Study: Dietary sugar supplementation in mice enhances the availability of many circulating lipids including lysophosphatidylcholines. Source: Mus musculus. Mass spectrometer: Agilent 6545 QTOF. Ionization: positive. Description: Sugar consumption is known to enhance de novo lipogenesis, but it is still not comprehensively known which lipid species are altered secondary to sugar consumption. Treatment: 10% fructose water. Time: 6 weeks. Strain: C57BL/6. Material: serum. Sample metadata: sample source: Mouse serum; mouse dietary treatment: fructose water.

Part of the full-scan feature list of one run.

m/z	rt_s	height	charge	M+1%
638.6	1150	6.7e3	1	43
652.6	1150	2.6e3	1	55
573.4	1151	3.0e3	1	35
806.6	1159	3.0e3	1	47
813.7	1166	1.1e4	1	56
835.7	1166	3.9e3	1	55
743.6	1169	4.0e3	1	54
565.6	1170	4.2e3	1	38
652.7	1170	6.7e3	1	43
666.7	1171	3.2e3	1	42
445.4	1174	2.9e3	1	30
782.6	1176	2.9e3	1	40
832.7	1181	5.2e3	-	-
832.7	1185	3.7e4	1	45
810.7	1185	1.1e4	1	51
784.7	1185	3.2e3	-	-
784.7	1188	5.0e3	1	49
806.7	1188	1.4e4	1	47
445.4	1190	2.8e3	1	36
617.5	1191	4.2e3	1	39
638.6	1196	5.4e3	1	49
643.5	1196	7.7e3	1	40
664.6	1197	2.8e3	1	55
369.4	1198	7.4e3	1	30
599.4	1198	5.5e3	1	41
741.5	1199	4.5e3	1	55
531.5	1199	5.9e3	1	44
219.2	1199	3.9e3	1	16
548.5	1200	5.2e5	1	37
475.4	1200	8.1e4	1	26
419.4	1200	2.9e4	1	26
402.4	1200	8.3e3	1	30
163.1	1200	7.5e3	1	13
553.5	1200	1.6e4	1	34
569.4	1200	1.3e4	1	34
678.6	1206	5.4e3	1	45
613.5	1206	2.8e3	1	51
741.5	1208	2.8e3	-	-
820.7	1213	7.6e3	1	52
798.7	1214	3.0e3	1	52
820.7	1215	8.6e3	1	46
529.5	1223	8.0e3	1	36
834.7	1239	1.1e4	1	47
812.7	1239	3.7e3	1	64
751.6	1243	2.6e3	1	54
759.2	1245	3.2e3	-	-
760.2	1246	2.7e3	1	45
758.2	1247	4.6e3	-	-
670.6	1249	1.1e4	1	40
648.6	1249	8.0e3	1	41
630.6	1249	2.6e3	1	44
735.7	1250	4.7e3	1	55
792.7	1250	4.0e3	1	58
727.6	1252	7.7e3	1	53
369.4	1253	5.1e3	-	-
768.7	1254	6.4e3	1	53
698.6	1255	5.7e3	1	47
703.6	1257	8.4e3	1	48
806.6	1264	5.2e3	-	-
793.6	1265	4.8e3	1	29
751.6	1265	3.8e3	1	49
792.6	1266	9.1e3	-	-
807.6	1266	2.8e3	1	33
766.7	1272	6.0e3	1	55
727.6	1273	1.6e4	1	41
792.7	1273	6.5e3	-	-
806.7	1273	2.7e3	1	47
722.6	1273	2.7e3	-	-
793.7	1274	3.4e3	1	37
766.7	1276	1.0e4	-	-
701.5	1279	1.2e4	1	47
698.6	1279	5.8e3	1	46
766.7	1280	3.2e4	1	47
768.7	1280	1.5e4	1	39
369.4	1280	1.1e4	1	28
780.7	1280	1.0e4	1	53
782.7	1280	5.3e3	1	43
311.2	1280	2.5e3	1	23
293.2	1280	5.2e3	1	23
703.6	1281	1.4e4	1	44
647.5	1282	3.2e4	1	41
529.5	1287	4.5e3	1	35
641.5	1287	3.4e3	1	12
834.2	1289	5.7e3	1	43
832.2	1290	7.6e3	1	80
671.5	1293	4.7e3	1	42
672.6	1296	5.8e3	-	-
673.6	1298	2.8e3	1	26
650.6	1298	4.0e3	-	-
737.8	1298	2.7e3	1	48
734.6	1300	3.6e3	1	45
767.7	1303	3.3e3	-	-
383.3	1304	6.4e3	1	27
767.7	1305	7.7e3	-	-
766.7	1307	1.8e4	1	48
701.5	1307	7.0e3	1	45
780.7	1307	5.5e3	1	57
696.6	1307	5.0e3	1	49
734.6	1311	4.8e3	1	49
735.6	1313	4.5e3	1	58
671.6	1320	3.7e3	-	-
711.6	1323	2.0e4	-	-
671.6	1323	5.8e3	1	44
776.7	1323	4.4e3	1	63
906.3	1323	4.4e3	1	80
712.6	1324	8.9e3	-	-
369.4	1324	8.7e3	1	30
672.6	1324	2.8e3	1	30
383.3	1326	5.4e3	-	-
776.7	1326	3.5e3	-	-
798.7	1328	4.0e3	1	64
367.3	1329	3.1e3	1	31
766.7	1331	4.5e3	1	54
752.7	1335	3.6e3	1	52
687.6	1335	1.3e4	1	46
788.7	1337	4.8e3	-	-
966.8	1338	4.2e3	1	68
735.6	1338	3.5e3	1	57
812.7	1339	9.7e3	1	52
817.6	1339	5.2e3	1	60
882.7	1339	3.0e3	1	57
788.7	1340	1.8e4	1	56
319.2	1340	2.8e3	1	28
774.7	1341	4.9e4	1	50
709.6	1341	8.0e3	1	48
788.7	1349	3.5e3	-	-
992.8	1349	4.1e3	1	72
663.6	1350	1.3e4	1	41
685.6	1350	1.2e4	1	45
277.2	1350	3.8e3	1	22
981.3	1350	2.7e3	1	91
750.7	1351	1.1e5	1	49
764.7	1351	4.2e4	1	49
774.7	1351	1.3e4	1	51
369.4	1351	8.8e3	1	28
295.2	1351	7.1e3	1	22
709.6	1351	5.3e3	1	47
687.6	1351	5.2e3	1	44
788.7	1351	5.1e3	1	59
980.3	1351	2.7e3	-	-
942.8	1351	6.1e3	1	61
947.7	1354	2.7e3	1	69
383.3	1360	5.4e3	1	24
973.7	1363	7.1e3	1	61
968.8	1363	1.6e4	1	63
1038.8	1363	2.8e3	1	83
776.7	1364	2.5e3	1	68
766.7	1365	3.2e3	-	-
752.7	1365	1.1e4	-	-
918.8	1366	8.2e3	1	62
923.7	1366	4.1e3	1	57
752.7	1367	1.5e4	1	47
766.7	1367	6.5e3	1	46
1056.3	1372	2.8e3	1	53
994.8	1373	1.2e4	1	70
999.7	1373	3.7e3	1	69
944.8	1374	2.1e4	1	61
1014.9	1374	4.1e3	1	68
949.7	1375	6.8e3	1	62
706.6	1379	3.0e3	-	-
899.7	1380	5.6e3	1	63
964.8	1381	5.4e3	1	66
894.8	1381	2.2e4	1	59
776.7	1381	5.8e3	-	-
844.7	1382	4.3e3	1	64
970.8	1383	2.8e4	1	65
975.7	1383	5.4e3	1	70
369.4	1383	4.2e3	1	25
1040.9	1383	4.0e3	1	68
776.7	1384	6.8e3	1	55
875.7	1386	3.6e3	1	61
870.8	1387	1.6e4	1	61
940.8	1387	5.6e3	1	64
925.7	1388	1.4e4	1	60
990.9	1389	1.7e4	1	67
1004.9	1389	5.2e3	1	71
920.8	1389	1.0e5	1	57
1128.3	1390	2.6e3	1	108
1030.9	1391	3.6e3	1	74
946.8	1391	6.6e4	1	66
1016.9	1391	1.1e4	1	69
951.7	1392	1.0e4	1	57
752.7	1392	9.8e3	1	50
766.7	1393	3.4e3	1	52
901.7	1398	8.3e3	1	57
966.9	1400	1.4e4	1	60
820.7	1400	7.0e3	1	50
980.9	1400	4.0e3	1	75
890.8	1400	2.5e3	1	72
896.8	1401	7.7e4	1	55
972.8	1402	6.2e3	1	63
846.8	1402	7.4e4	1	52
916.8	1402	1.9e4	1	59
930.9	1402	5.7e3	1	60
851.7	1402	5.7e3	1	57
877.7	1405	1.7e4	1	54
872.8	1405	3.3e5	1	63
956.9	1405	2.0e4	1	59
942.9	1406	8.0e4	1	59
969.9	1406	1.3e4	1	34
